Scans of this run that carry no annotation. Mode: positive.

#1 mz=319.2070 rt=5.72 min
77.037 (rel. int. 3); 80.050 (rel. int. 4); 105.037 (rel. int. 11); 123.061 (rel. int. 12); 138.050 (rel. int. 3); 138.056 (rel. int. 3); 143.082 (rel. int. 4); 145.104 (rel. int. 4); 155.078 (rel. int. 11); 155.090 (rel. int. 7); 177.138 (rel. int. 5); 178.117 (rel. int. 5); 192.134 (rel. int. 3); 192.142 (rel. int. 11); 199.151 (rel. int. 6); 205.139 (rel. int. 19); 206.139 (rel. int. 4); 207.153 (rel. int. 4); 208.141 (rel. int. 3); 216.175 (rel. int. 6); 219.140 (rel. int. 5); 219.153 (rel. int. 18); 220.134 (rel. int. 10); 220.154 (rel. int. 7); 223.050 (rel. int. 6); 232.140 (rel. int. 5); 237.085 (rel. int. 4); 237.162 (rel. int. 100); 237.195 (rel. int. 4); 238.162 (rel. int. 11); 244.843 (rel. int. 3); 245.094 (rel. int. 5); 287.231 (rel. int. 8); 288.226 (rel. int. 6); 292.832 (rel. int. 3); 302.228 (rel. int. 5)

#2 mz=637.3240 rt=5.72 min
112.115 (rel. int. 46); 140.069 (rel. int. 33); 178.132 (rel. int. 56); 189.064 (rel. int. 35); 207.093 (rel. int. 33); 228.159 (rel. int. 39); 285.090 (rel. int. 45); 285.152 (rel. int. 32); 325.215 (rel. int. 51); 344.150 (rel. int. 33); 360.190 (rel. int. 39); 383.225 (rel. int. 35); 398.110 (rel. int. 46); 403.297 (rel. int. 36); 414.159 (rel. int. 61); 415.765 (rel. int. 44); 478.841 (rel. int. 58); 494.133 (rel. int. 37); 523.377 (rel. int. 36); 540.023 (rel. int. 36); 550.708 (rel. int. 33); 562.113 (rel. int. 45); 563.764 (rel. int. 61); 576.215 (rel. int. 46); 579.263 (rel. int. 96); 593.395 (rel. int. 100); 596.216 (rel. int. 36); 607.811 (rel. int. 57); 619.342 (rel. int. 48)

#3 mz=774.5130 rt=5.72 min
174.081 (rel. int. 1); 218.131 (rel. int. 1); 325.158 (rel. int. 1); 437.263 (rel. int. 1); 438.717 (rel. int. 1); 485.672 (rel. int. 2); 493.212 (rel. int. 1); 553.332 (rel. int. 1); 556.628 (rel. int. 1); 572.256 (rel. int. 1); 608.883 (rel. int. 1); 609.774 (rel. int. 1); 613.226 (rel. int. 1); 613.558 (rel. int. 1); 618.270 (rel. int. 1); 625.611 (rel. int. 1); 640.139 (rel. int. 2); 642.282 (rel. int. 1); 662.153 (rel. int. 1); 671.780 (rel. int. 1); 675.313 (rel. int. 1); 684.302 (rel. int. 1); 684.956 (rel. int. 3); 685.310 (rel. int. 1); 693.169 (rel. int. 1); 729.339 (rel. int. 1); 739.331 (rel. int. 1); 740.194 (rel. int. 1); 753.304 (rel. int. 1); 758.317 (rel. int. 1); 768.490 (rel. int. 2); 774.521 (rel. int. 100)

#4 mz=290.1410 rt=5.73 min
79.056 (rel. int. 69); 109.061 (rel. int. 41); 117.071 (rel. int. 59); 122.066 (rel. int. 67); 124.011 (rel. int. 60); 125.031 (rel. int. 43); 129.078 (rel. int. 100); 132.003 (rel. int. 53); 136.116 (rel. int. 72); 141.072 (rel. int. 78); 147.075 (rel. int. 48); 148.076 (rel. int. 45); 149.021 (rel. int. 43); 149.084 (rel. int. 72); 152.990 (rel. int. 90); 162.128 (rel. int. 81); 163.028 (rel. int. 65); 165.025 (rel. int. 45); 165.055 (rel. int. 64); 167.057 (rel. int. 95); 176.132 (rel. int. 43); 178.082 (rel. int. 43); 185.064 (rel. int. 45); 190.017 (rel. int. 48); 193.111 (rel. int. 47); 200.043 (rel. int. 47); 208.079 (rel. int. 71); 209.137 (rel. int. 52); 212.067 (rel. int. 66); 212.078 (rel. int. 43); 213.078 (rel. int. 45); 215.023 (rel. int. 43); 227.067 (rel. int. 53); 244.124 (rel. int. 62); 258.097 (rel. int. 43); 258.117 (rel. int. 45)

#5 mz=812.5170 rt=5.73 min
89.059 (rel. int. 9); 99.083 (rel. int. 3); 113.099 (rel. int. 5); 113.106 (rel. int. 5); 131.074 (rel. int. 3); 133.086 (rel. int. 25); 143.104 (rel. int. 6); 161.116 (rel. int. 3); 177.107 (rel. int. 17); 177.117 (rel. int. 4); 187.136 (rel. int. 12); 221.140 (rel. int. 9); 231.156 (rel. int. 10); 231.169 (rel. int. 7); 265.168 (rel. int. 9); 275.184 (rel. int. 5); 305.091 (rel. int. 5); 319.212 (rel. int. 15); 353.217 (rel. int. 5); 363.232 (rel. int. 5); 426.289 (rel. int. 3); 443.284 (rel. int. 5); 469.305 (rel. int. 8); 486.051 (rel. int. 6); 513.324 (rel. int. 3); 513.340 (rel. int. 3); 601.374 (rel. int. 5); 601.393 (rel. int. 6); 656.745 (rel. int. 4); 661.394 (rel. int. 4); 677.631 (rel. int. 5); 751.465 (rel. int. 5); 795.498 (rel. int. 100); 796.461 (rel. int. 4); 796.499 (rel. int. 48); 812.523 (rel. int. 38)

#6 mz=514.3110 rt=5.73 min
112.091 (rel. int. 22); 112.115 (rel. int. 28); 133.091 (rel. int. 17); 142.093 (rel. int. 18); 155.146 (rel. int. 19); 170.118 (rel. int. 74); 185.122 (rel. int. 17); 191.111 (rel. int. 51); 209.139 (rel. int. 19); 252.202 (rel. int. 33); 262.152 (rel. int. 21); 263.219 (rel. int. 17); 265.022 (rel. int. 18); 284.148 (rel. int. 18); 305.109 (rel. int. 21); 316.127 (rel. int. 22); 322.199 (rel. int. 53); 341.110 (rel. int. 19); 341.260 (rel. int. 25); 344.255 (rel. int. 50); 355.147 (rel. int. 17); 363.847 (rel. int. 24); 374.235 (rel. int. 22); 396.237 (rel. int. 43); 401.753 (rel. int. 18); 403.132 (rel. int. 24); 432.055 (rel. int. 18); 432.242 (rel. int. 17); 432.260 (rel. int. 100); 438.325 (rel. int. 23); 447.540 (rel. int. 23); 492.744 (rel. int. 18); 496.214 (rel. int. 23); 496.338 (rel. int. 44); 497.294 (rel. int. 39); 512.174 (rel. int. 19)

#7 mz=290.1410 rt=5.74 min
81.074 (rel. int. 23); 96.989 (rel. int. 20); 97.105 (rel. int. 23); 105.075 (rel. int. 36); 118.069 (rel. int. 57); 119.064 (rel. int. 23); 124.078 (rel. int. 21); 129.077 (rel. int. 22); 131.133 (rel. int. 23); 133.081 (rel. int. 80); 138.104 (rel. int. 22); 152.152 (rel. int. 23); 156.115 (rel. int. 24); 158.060 (rel. int. 19); 166.055 (rel. int. 100); 167.061 (rel. int. 35); 186.117 (rel. int. 19); 187.108 (rel. int. 19); 206.168 (rel. int. 34); 208.121 (rel. int. 20); 208.131 (rel. int. 35); 208.172 (rel. int. 20); 219.141 (rel. int. 21); 226.089 (rel. int. 20); 234.097 (rel. int. 20); 235.068 (rel. int. 23); 240.087 (rel. int. 43); 246.224 (rel. int. 29); 249.138 (rel. int. 33); 263.165 (rel. int. 24); 272.276 (rel. int. 35); 272.993 (rel. int. 22); 273.049 (rel. int. 46); 273.134 (rel. int. 23); 274.230 (rel. int. 19); 276.084 (rel. int. 23)

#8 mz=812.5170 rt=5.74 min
87.044 (rel. int. 5); 89.057 (rel. int. 10); 89.064 (rel. int. 12); 113.092 (rel. int. 8); 113.099 (rel. int. 7); 131.073 (rel. int. 6); 131.081 (rel. int. 5); 133.078 (rel. int. 6); 133.086 (rel. int. 27); 133.097 (rel. int. 7); 143.103 (rel. int. 3); 177.107 (rel. int. 13); 177.115 (rel. int. 10); 191.128 (rel. int. 4); 231.158 (rel. int. 11); 265.172 (rel. int. 11); 275.180 (rel. int. 4); 275.191 (rel. int. 7); 319.214 (rel. int. 9); 371.240 (rel. int. 4); 382.751 (rel. int. 6); 407.275 (rel. int. 4); 425.281 (rel. int. 7); 513.321 (rel. int. 6); 513.336 (rel. int. 4); 557.362 (rel. int. 8); 558.370 (rel. int. 5); 602.414 (rel. int. 4); 637.383 (rel. int. 4); 663.417 (rel. int. 8); 690.231 (rel. int. 4); 700.905 (rel. int. 6); 795.496 (rel. int. 100); 796.497 (rel. int. 37); 804.456 (rel. int. 5); 812.513 (rel. int. 17)

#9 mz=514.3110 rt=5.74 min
112.115 (rel. int. 62); 128.068 (rel. int. 16); 131.069 (rel. int. 19); 133.084 (rel. int. 26); 142.125 (rel. int. 16); 152.108 (rel. int. 17); 170.119 (rel. int. 100); 171.105 (rel. int. 23); 186.972 (rel. int. 16); 188.933 (rel. int. 16); 226.148 (rel. int. 38); 235.163 (rel. int. 14); 246.188 (rel. int. 14); 259.116 (rel. int. 14); 288.717 (rel. int. 62); 293.044 (rel. int. 14); 322.199 (rel. int. 31); 329.744 (rel. int. 16); 352.256 (rel. int. 19); 359.263 (rel. int. 14); 362.162 (rel. int. 19); 396.237 (rel. int. 15); 413.101 (rel. int. 16); 415.093 (rel. int. 15); 428.251 (rel. int. 16); 432.243 (rel. int. 21); 432.264 (rel. int. 89); 432.319 (rel. int. 38); 433.284 (rel. int. 14); 437.713 (rel. int. 24); 450.365 (rel. int. 40); 451.292 (rel. int. 18); 479.210 (rel. int. 14); 497.268 (rel. int. 29); 498.303 (rel. int. 32); 499.913 (rel. int. 24)

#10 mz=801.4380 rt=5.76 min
195.079 (rel. int. 1); 208.172 (rel. int. 1); 230.081 (rel. int. 1); 297.041 (rel. int. 1); 334.069 (rel. int. 1); 412.219 (rel. int. 2); 423.362 (rel. int. 1); 425.196 (rel. int. 2); 427.252 (rel. int. 1); 473.231 (rel. int. 1); 479.157 (rel. int. 1); 480.240 (rel. int. 1); 489.207 (rel. int. 3); 517.090 (rel. int. 1); 525.088 (rel. int. 1); 525.112 (rel. int. 1); 548.126 (rel. int. 1); 556.193 (rel. int. 1); 569.345 (rel. int. 1); 599.221 (rel. int. 1); 602.741 (rel. int. 1); 605.823 (rel. int. 1); 631.746 (rel. int. 1); 634.452 (rel. int. 1); 646.798 (rel. int. 1); 679.215 (rel. int. 1); 690.187 (rel. int. 1); 695.247 (rel. int. 1); 708.388 (rel. int. 1); 721.244 (rel. int. 1); 724.436 (rel. int. 1); 733.277 (rel. int. 1); 780.681 (rel. int. 1); 784.174 (rel. int. 1); 795.091 (rel. int. 1); 801.445 (rel. int. 100)

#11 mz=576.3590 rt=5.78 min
111.124 (rel. int. 25); 112.111 (rel. int. 28); 139.047 (rel. int. 25); 142.127 (rel. int. 21); 146.061 (rel. int. 28); 156.079 (rel. int. 100); 165.136 (rel. int. 22); 237.122 (rel. int. 23); 259.137 (rel. int. 25); 260.162 (rel. int. 30); 262.116 (rel. int. 31); 265.111 (rel. int. 35); 279.203 (rel. int. 21); 280.161 (rel. int. 24); 295.211 (rel. int. 28); 306.098 (rel. int. 22); 320.235 (rel. int. 23); 327.211 (rel. int. 24); 331.224 (rel. int. 22); 397.234 (rel. int. 22); 401.769 (rel. int. 23); 407.073 (rel. int. 22); 452.829 (rel. int. 30); 474.238 (rel. int. 30); 503.348 (rel. int. 23); 503.924 (rel. int. 61); 507.134 (rel. int. 29); 533.312 (rel. int. 26); 544.793 (rel. int. 39); 558.341 (rel. int. 28); 558.897 (rel. int. 50); 566.397 (rel. int. 21); 568.393 (rel. int. 28)

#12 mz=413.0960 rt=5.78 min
100.113 (rel. int. 4); 109.074 (rel. int. 6); 112.110 (rel. int. 11); 112.120 (rel. int. 7); 121.027 (rel. int. 8); 133.065 (rel. int. 5); 139.033 (rel. int. 4); 149.019 (rel. int. 40); 149.026 (rel. int. 100); 149.080 (rel. int. 4); 150.021 (rel. int. 4); 151.066 (rel. int. 5); 166.120 (rel. int. 4); 199.069 (rel. int. 6); 204.110 (rel. int. 5); 207.067 (rel. int. 46); 208.068 (rel. int. 6); 232.991 (rel. int. 5); 251.072 (rel. int. 4); 261.072 (rel. int. 7); 266.174 (rel. int. 4); 270.184 (rel. int. 4); 283.245 (rel. int. 5); 289.231 (rel. int. 4); 308.122 (rel. int. 4); 323.244 (rel. int. 4); 325.129 (rel. int. 4); 331.141 (rel. int. 5); 332.081 (rel. int. 4); 332.175 (rel. int. 7); 335.235 (rel. int. 5); 352.197 (rel. int. 11); 373.203 (rel. int. 13); 379.178 (rel. int. 4); 395.179 (rel. int. 4); 413.097 (rel. int. 4)

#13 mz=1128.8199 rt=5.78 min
62.980 (rel. int. 31); 328.043 (rel. int. 45); 360.060 (rel. int. 40); 408.855 (rel. int. 39); 416.128 (rel. int. 31); 460.540 (rel. int. 39); 580.122 (rel. int. 29); 635.317 (rel. int. 84); 663.312 (rel. int. 29); 673.031 (rel. int. 100); 688.281 (rel. int. 29); 742.827 (rel. int. 39); 768.241 (rel. int. 34); 772.789 (rel. int. 39); 806.688 (rel. int. 45); 817.416 (rel. int. 34); 823.001 (rel. int. 32); 896.294 (rel. int. 32); 913.301 (rel. int. 32); 917.870 (rel. int. 32); 926.299 (rel. int. 32); 928.192 (rel. int. 35); 949.809 (rel. int. 29); 951.931 (rel. int. 34); 998.374 (rel. int. 29); 1006.763 (rel. int. 40); 1036.293 (rel. int. 35); 1038.186 (rel. int. 29); 1044.893 (rel. int. 39); 1068.618 (rel. int. 39); 1086.411 (rel. int. 32); 1103.431 (rel. int. 32); 1105.905 (rel. int. 29); 1113.891 (rel. int. 44); 1123.225 (rel. int. 31); 1123.966 (rel. int. 40)

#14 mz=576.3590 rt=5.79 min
110.070 (rel. int. 17); 133.086 (rel. int. 15); 146.065 (rel. int. 27); 156.078 (rel. int. 100); 171.124 (rel. int. 15); 177.108 (rel. int. 17); 206.089 (rel. int. 14); 207.064 (rel. int. 14); 231.153 (rel. int. 21); 239.147 (rel. int. 13); 247.094 (rel. int. 22); 258.152 (rel. int. 15); 259.142 (rel. int. 32); 259.164 (rel. int. 18); 273.178 (rel. int. 16); 274.137 (rel. int. 14); 319.136 (rel. int. 23); 319.158 (rel. int. 27); 328.180 (rel. int. 22); 332.671 (rel. int. 20); 333.045 (rel. int. 21); 337.146 (rel. int. 19); 343.204 (rel. int. 15); 364.746 (rel. int. 26); 373.170 (rel. int. 19); 377.187 (rel. int. 13); 395.169 (rel. int. 19); 481.937 (rel. int. 14); 489.028 (rel. int. 33); 503.855 (rel. int. 12); 527.693 (rel. int. 17); 535.293 (rel. int. 13); 559.221 (rel. int. 21)

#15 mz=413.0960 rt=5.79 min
100.076 (rel. int. 7); 107.088 (rel. int. 12); 112.112 (rel. int. 20); 113.033 (rel. int. 11); 125.097 (rel. int. 7); 140.120 (rel. int. 8); 147.018 (rel. int. 5); 149.022 (rel. int. 100); 149.029 (rel. int. 44); 149.071 (rel. int. 8); 150.027 (rel. int. 7); 167.032 (rel. int. 8); 177.034 (rel. int. 6); 197.078 (rel. int. 19); 197.090 (rel. int. 16); 207.062 (rel. int. 48); 207.076 (rel. int. 44); 208.066 (rel. int. 6); 216.149 (rel. int. 6); 233.108 (rel. int. 6); 242.216 (rel. int. 7); 245.101 (rel. int. 6); 249.164 (rel. int. 7); 254.102 (rel. int. 8); 267.132 (rel. int. 10); 272.068 (rel. int. 7); 285.153 (rel. int. 7); 295.197 (rel. int. 5); 318.251 (rel. int. 10); 331.159 (rel. int. 7); 331.191 (rel. int. 6); 351.257 (rel. int. 5); 365.284 (rel. int. 9); 368.281 (rel. int. 6); 373.189 (rel. int. 8); 373.207 (rel. int. 10)

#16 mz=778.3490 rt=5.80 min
105.036 (rel. int. 1); 110.072 (rel. int. 1); 110.078 (rel. int. 2); 156.078 (rel. int. 5); 156.086 (rel. int. 2); 174.093 (rel. int. 4); 202.097 (rel. int. 3); 230.115 (rel. int. 1); 253.129 (rel. int. 1); 315.124 (rel. int. 1); 319.137 (rel. int. 1); 347.155 (rel. int. 2); 432.222 (rel. int. 10); 432.251 (rel. int. 1); 433.227 (rel. int. 4); 460.218 (rel. int. 1); 461.243 (rel. int. 3); 470.178 (rel. int. 1); 488.832 (rel. int. 1); 547.014 (rel. int. 2); 547.799 (rel. int. 1); 562.307 (rel. int. 1); 587.767 (rel. int. 1); 610.696 (rel. int. 1); 612.148 (rel. int. 1); 623.285 (rel. int. 2); 624.434 (rel. int. 1); 648.959 (rel. int. 1); 669.393 (rel. int. 1); 689.592 (rel. int. 1); 697.680 (rel. int. 1); 705.394 (rel. int. 1); 713.985 (rel. int. 1); 760.320 (rel. int. 1); 760.360 (rel. int. 3); 778.357 (rel. int. 100)

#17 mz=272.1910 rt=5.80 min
56.053 (rel. int. 3); 100.076 (rel. int. 100); 100.113 (rel. int. 3); 101.080 (rel. int. 3); 109.111 (rel. int. 3); 110.032 (rel. int. 3); 131.086 (rel. int. 2); 145.107 (rel. int. 3); 146.071 (rel. int. 3); 149.136 (rel. int. 2); 160.096 (rel. int. 22); 161.103 (rel. int. 3); 189.062 (rel. int. 2); 198.114 (rel. int. 2); 254.192 (rel. int. 3); 254.242 (rel. int. 2)

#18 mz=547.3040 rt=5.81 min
95.092 (rel. int. 7); 102.068 (rel. int. 13); 126.089 (rel. int. 5); 140.906 (rel. int. 5); 149.026 (rel. int. 5); 184.957 (rel. int. 4); 213.195 (rel. int. 5); 227.138 (rel. int. 5); 240.201 (rel. int. 6); 258.076 (rel. int. 5); 278.182 (rel. int. 4); 285.155 (rel. int. 100); 285.168 (rel. int. 43); 286.160 (rel. int. 23); 304.167 (rel. int. 4); 312.104 (rel. int. 5); 314.129 (rel. int. 8); 316.180 (rel. int. 7); 325.104 (rel. int. 5); 325.726 (rel. int. 5); 359.307 (rel. int. 7); 360.704 (rel. int. 8); 377.049 (rel. int. 4); 416.226 (rel. int. 10); 418.817 (rel. int. 5); 420.207 (rel. int. 8); 441.994 (rel. int. 5); 443.018 (rel. int. 4); 449.011 (rel. int. 14); 469.217 (rel. int. 6); 489.724 (rel. int. 11); 502.760 (rel. int. 7); 511.219 (rel. int. 4); 529.289 (rel. int. 5); 530.278 (rel. int. 4); 535.210 (rel. int. 5)

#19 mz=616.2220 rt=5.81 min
108.044 (rel. int. 3); 126.055 (rel. int. 3); 190.125 (rel. int. 2); 207.067 (rel. int. 4); 208.131 (rel. int. 2); 208.140 (rel. int. 3); 580.217 (rel. int. 59); 581.223 (rel. int. 16); 598.227 (rel. int. 100); 599.233 (rel. int. 27)

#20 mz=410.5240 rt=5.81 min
103.058 (rel. int. 23); 112.113 (rel. int. 100); 133.098 (rel. int. 22); 139.110 (rel. int. 27); 144.071 (rel. int. 30); 156.112 (rel. int. 29); 159.093 (rel. int. 27); 172.042 (rel. int. 34); 186.093 (rel. int. 46); 203.075 (rel. int. 22); 203.149 (rel. int. 22); 209.173 (rel. int. 23); 210.181 (rel. int. 23); 227.174 (rel. int. 48); 233.153 (rel. int. 24); 240.193 (rel. int. 43); 240.208 (rel. int. 24); 241.081 (rel. int. 25); 249.196 (rel. int. 30); 270.208 (rel. int. 50); 271.132 (rel. int. 29); 280.166 (rel. int. 30); 287.186 (rel. int. 23); 293.225 (rel. int. 25); 299.169 (rel. int. 25); 325.186 (rel. int. 27); 332.143 (rel. int. 23); 337.152 (rel. int. 36); 342.279 (rel. int. 26); 350.197 (rel. int. 35); 352.289 (rel. int. 32); 362.230 (rel. int. 46); 365.153 (rel. int. 27); 370.171 (rel. int. 58); 392.227 (rel. int. 24); 403.244 (rel. int. 23)

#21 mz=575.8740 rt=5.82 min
81.048 (rel. int. 43); 103.036 (rel. int. 31); 112.079 (rel. int. 65); 149.027 (rel. int. 41); 168.096 (rel. int. 30); 175.052 (rel. int. 29); 191.078 (rel. int. 52); 207.067 (rel. int. 80); 235.130 (rel. int. 49); 241.163 (rel. int. 30); 246.148 (rel. int. 37); 262.096 (rel. int. 37); 266.109 (rel. int. 32); 282.193 (rel. int. 48); 293.191 (rel. int. 38); 295.042 (rel. int. 33); 323.234 (rel. int. 36); 325.095 (rel. int. 29); 361.297 (rel. int. 42); 363.156 (rel. int. 32); 368.790 (rel. int. 37); 397.306 (rel. int. 95); 404.187 (rel. int. 30); 422.065 (rel. int. 63); 454.333 (rel. int. 40); 491.770 (rel. int. 29); 495.298 (rel. int. 57); 500.154 (rel. int. 38); 511.190 (rel. int. 59); 524.714 (rel. int. 100); 549.291 (rel. int. 35); 551.706 (rel. int. 72); 559.299 (rel. int. 31); 566.823 (rel. int. 29)

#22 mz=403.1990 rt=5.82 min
100.112 (rel. int. 15); 112.109 (rel. int. 19); 133.095 (rel. int. 14); 133.113 (rel. int. 14); 149.064 (rel. int. 29); 179.082 (rel. int. 12); 191.078 (rel. int. 12); 207.064 (rel. int. 14); 207.072 (rel. int. 13); 208.175 (rel. int. 14); 210.103 (rel. int. 12); 214.179 (rel. int. 19); 228.116 (rel. int. 25); 253.125 (rel. int. 15); 265.108 (rel. int. 26); 265.120 (rel. int. 12); 267.183 (rel. int. 18); 273.160 (rel. int. 29); 283.201 (rel. int. 15); 305.199 (rel. int. 21); 314.194 (rel. int. 22); 316.205 (rel. int. 15); 321.235 (rel. int. 37); 321.267 (rel. int. 25); 322.212 (rel. int. 13); 331.727 (rel. int. 48); 342.995 (rel. int. 12); 345.188 (rel. int. 100); 346.669 (rel. int. 13); 363.139 (rel. int. 14); 363.164 (rel. int. 13); 363.181 (rel. int. 15); 375.101 (rel. int. 12); 386.260 (rel. int. 26); 386.284 (rel. int. 15); 389.055 (rel. int. 12)

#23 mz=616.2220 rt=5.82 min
126.055 (rel. int. 2); 190.123 (rel. int. 3); 207.066 (rel. int. 3); 208.129 (rel. int. 2); 580.217 (rel. int. 54); 581.222 (rel. int. 17); 598.228 (rel. int. 100); 599.231 (rel. int. 30)

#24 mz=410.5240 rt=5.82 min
105.077 (rel. int. 100); 112.109 (rel. int. 49); 112.117 (rel. int. 52); 127.078 (rel. int. 37); 134.105 (rel. int. 44); 140.083 (rel. int. 85); 170.056 (rel. int. 33); 187.119 (rel. int. 48); 214.186 (rel. int. 44); 216.084 (rel. int. 44); 230.085 (rel. int. 35); 234.160 (rel. int. 41); 240.200 (rel. int. 61); 247.070 (rel. int. 35); 252.085 (rel. int. 37); 252.205 (rel. int. 65); 263.188 (rel. int. 32); 268.210 (rel. int. 43); 271.126 (rel. int. 33); 293.182 (rel. int. 40); 318.210 (rel. int. 34); 321.230 (rel. int. 37); 329.197 (rel. int. 80); 343.312 (rel. int. 47); 346.207 (rel. int. 32); 348.231 (rel. int. 48); 349.269 (rel. int. 33); 350.185 (rel. int. 41); 369.191 (rel. int. 38); 374.215 (rel. int. 54); 403.097 (rel. int. 37)

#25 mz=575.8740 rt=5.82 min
71.088 (rel. int. 27); 112.114 (rel. int. 27); 131.070 (rel. int. 33); 133.090 (rel. int. 100); 137.097 (rel. int. 30); 208.075 (rel. int. 33); 209.161 (rel. int. 35); 216.238 (rel. int. 31); 230.117 (rel. int. 28); 307.119 (rel. int. 27); 314.233 (rel. int. 46); 327.084 (rel. int. 31); 331.111 (rel. int. 30); 351.157 (rel. int. 27); 367.202 (rel. int. 32); 367.225 (rel. int. 25); 376.189 (rel. int. 27); 386.222 (rel. int. 35); 397.779 (rel. int. 41); 403.113 (rel. int. 25); 412.820 (rel. int. 28); 414.330 (rel. int. 24); 422.183 (rel. int. 36); 425.788 (rel. int. 28); 435.127 (rel. int. 33); 439.116 (rel. int. 26); 476.216 (rel. int. 27); 480.210 (rel. int. 31); 495.726 (rel. int. 90); 499.292 (rel. int. 30); 522.302 (rel. int. 33); 557.331 (rel. int. 40); 558.332 (rel. int. 27); 565.507 (rel. int. 26); 566.805 (rel. int. 37)

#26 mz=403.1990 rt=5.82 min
96.079 (rel. int. 26); 111.037 (rel. int. 16); 135.076 (rel. int. 21); 141.028 (rel. int. 23); 148.041 (rel. int. 22); 149.055 (rel. int. 33); 149.061 (rel. int. 67); 149.103 (rel. int. 20); 154.144 (rel. int. 24); 155.080 (rel. int. 22); 173.112 (rel. int. 28); 196.111 (rel. int. 16); 210.171 (rel. int. 39); 214.204 (rel. int. 16); 220.181 (rel. int. 29); 225.156 (rel. int. 31); 229.110 (rel. int. 16); 256.015 (rel. int. 23); 265.114 (rel. int. 43); 273.162 (rel. int. 35); 273.172 (rel. int. 39); 274.179 (rel. int. 35); 276.175 (rel. int. 33); 276.187 (rel. int. 17); 287.151 (rel. int. 16); 304.190 (rel. int. 36); 305.221 (rel. int. 19); 320.123 (rel. int. 20); 321.112 (rel. int. 43); 321.220 (rel. int. 17); 322.201 (rel. int. 32); 345.171 (rel. int. 17); 345.187 (rel. int. 100); 363.156 (rel. int. 22); 385.196 (rel. int. 29); 386.266 (rel. int. 20)

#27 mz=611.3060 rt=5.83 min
89.067 (rel. int. 21); 90.066 (rel. int. 28); 124.088 (rel. int. 58); 150.034 (rel. int. 27); 151.118 (rel. int. 22); 214.198 (rel. int. 23); 221.137 (rel. int. 36); 246.152 (rel. int. 100); 312.013 (rel. int. 28); 340.159 (rel. int. 20); 357.683 (rel. int. 23); 358.168 (rel. int. 29); 362.213 (rel. int. 21); 367.382 (rel. int. 62); 380.242 (rel. int. 26); 392.300 (rel. int. 30); 394.284 (rel. int. 48); 416.833 (rel. int. 55); 427.159 (rel. int. 24); 429.446 (rel. int. 21); 433.198 (rel. int. 29); 443.250 (rel. int. 39); 446.881 (rel. int. 40); 470.396 (rel. int. 39); 475.234 (rel. int. 26); 488.131 (rel. int. 27); 567.294 (rel. int. 56); 567.378 (rel. int. 25); 567.912 (rel. int. 30); 579.005 (rel. int. 36); 582.289 (rel. int. 21); 582.312 (rel. int. 27); 590.702 (rel. int. 24); 601.949 (rel. int. 49); 602.313 (rel. int. 49); 603.422 (rel. int. 48)

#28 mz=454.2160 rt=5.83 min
99.042 (rel. int. 7); 112.114 (rel. int. 9); 131.087 (rel. int. 7); 153.034 (rel. int. 5); 171.104 (rel. int. 11); 203.185 (rel. int. 6); 210.112 (rel. int. 100); 211.119 (rel. int. 9); 213.210 (rel. int. 5); 224.126 (rel. int. 8); 224.157 (rel. int. 6); 226.104 (rel. int. 7); 228.051 (rel. int. 7); 229.081 (rel. int. 8); 245.060 (rel. int. 7); 248.079 (rel. int. 7); 266.130 (rel. int. 33); 266.146 (rel. int. 8); 267.124 (rel. int. 12); 277.139 (rel. int. 20); 293.173 (rel. int. 5); 304.142 (rel. int. 6); 305.038 (rel. int. 6); 307.117 (rel. int. 6); 333.304 (rel. int. 6); 336.178 (rel. int. 5); 342.068 (rel. int. 5); 374.051 (rel. int. 5); 380.217 (rel. int. 5); 392.257 (rel. int. 13); 436.249 (rel. int. 6); 436.279 (rel. int. 9); 437.218 (rel. int. 11); 437.257 (rel. int. 5); 437.292 (rel. int. 7); 454.209 (rel. int. 16)

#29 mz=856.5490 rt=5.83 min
89.058 (rel. int. 8); 113.098 (rel. int. 5); 117.095 (rel. int. 5); 133.081 (rel. int. 12); 133.089 (rel. int. 23); 133.097 (rel. int. 6); 177.112 (rel. int. 13); 222.114 (rel. int. 6); 231.165 (rel. int. 3); 235.160 (rel. int. 3); 265.168 (rel. int. 6); 265.187 (rel. int. 6); 275.186 (rel. int. 10); 319.212 (rel. int. 8); 325.195 (rel. int. 5); 363.251 (rel. int. 5); 461.167 (rel. int. 6); 604.226 (rel. int. 4); 631.341 (rel. int. 3); 643.809 (rel. int. 5); 644.315 (rel. int. 6); 665.785 (rel. int. 5); 708.920 (rel. int. 5); 723.903 (rel. int. 5); 728.670 (rel. int. 3); 729.402 (rel. int. 4); 731.528 (rel. int. 3); 745.340 (rel. int. 5); 820.356 (rel. int. 4); 835.051 (rel. int. 3); 839.373 (rel. int. 3); 839.469 (rel. int. 7); 839.520 (rel. int. 100); 840.506 (rel. int. 18); 840.545 (rel. int. 9); 848.107 (rel. int. 5)

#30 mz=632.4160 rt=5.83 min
80.052 (rel. int. 46); 112.118 (rel. int. 46); 121.026 (rel. int. 41); 193.127 (rel. int. 86); 251.185 (rel. int. 70); 262.104 (rel. int. 46); 284.179 (rel. int. 51); 305.141 (rel. int. 60); 331.077 (rel. int. 67); 332.156 (rel. int. 46); 336.194 (rel. int. 46); 347.188 (rel. int. 48); 353.218 (rel. int. 71); 375.063 (rel. int. 41); 376.066 (rel. int. 43); 385.162 (rel. int. 57); 412.132 (rel. int. 43); 420.089 (rel. int. 56); 427.078 (rel. int. 52); 432.967 (rel. int. 40); 461.225 (rel. int. 78); 485.205 (rel. int. 62); 497.698 (rel. int. 65); 498.205 (rel. int. 44); 516.295 (rel. int. 79); 534.334 (rel. int. 46); 540.148 (rel. int. 89); 540.372 (rel. int. 87); 541.271 (rel. int. 73); 554.286 (rel. int. 48); 561.405 (rel. int. 40); 589.281 (rel. int. 98); 601.826 (rel. int. 44); 601.932 (rel. int. 41); 604.331 (rel. int. 100); 624.314 (rel. int. 75)

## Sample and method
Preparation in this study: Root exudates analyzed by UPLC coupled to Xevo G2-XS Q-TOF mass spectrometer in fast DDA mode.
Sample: run type: pooled QC
Data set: CoverCrop RootExudates LCMS/MS DDA
